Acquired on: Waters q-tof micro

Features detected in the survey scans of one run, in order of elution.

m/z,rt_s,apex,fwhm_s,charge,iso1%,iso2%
632.633,372,5.6e3,2,1,44,10
648.472,372,2.3e3,2,-,-,-
690.685,372,1.8e3,1,1,38,-
605.550,372,9.7e3,4,-,-,-
623.561,372,3.8e3,5,1,38,-
918.692,372,3.3e3,4,1,62,-
669.619,372,1.9e3,2,-,-,-
868.669,372,1.8e3,2,-,-,-
655.609,372,1.5e3,2,-,-,-
339.290,372,7.1e3,5,1,32,-
760.616,372,6.3e3,3,-,-,-
663.521,372,4.2e3,3,-,-,-
597.547,372,2.6e3,1,1,34,-
829.707,372,2.4e3,1,-,-,-
827.693,372,2.1e3,2,-,-,-
658.612,372,1.8e3,3,-,-,-
670.609,372,1.7e3,3,-,-,-
916.682,372,2.5e3,2,-,-,-
784.636,372,2.2e3,3,-,-,-
623.569,372,2.9e3,2,-,-,-
916.671,372,2.2e3,3,-,-,-
1074.790,373,3.8e3,2,-,-,-
761.618,373,2.5e3,4,-,-,-
772.272,373,1.9e3,3,-,-,-
773.277,373,1.6e3,3,1,68,-
863.699,373,6.0e3,2,1,63,15
878.708,373,4.3e3,3,-,-,-
838.694,373,1.8e3,2,-,-,-
637.629,373,1.6e3,6,-,-,-
734.583,373,1.4e3,3,1,61,-
877.720,374,7.7e3,3,1,23,-
803.699,374,6.1e3,3,1,57,15
974.749,374,5.2e3,3,1,81,24
976.619,374,3.6e3,3,1,54,24
636.629,374,2.9e3,6,-,-,-
996.724,374,2.0e3,2,-,-,-
837.634,374,1.8e3,2,2,79,-
902.616,374,1.5e3,3,1,34,-
786.633,374,1.5e3,3,-,-,-
1044.608,374,1.4e3,3,-,-,-
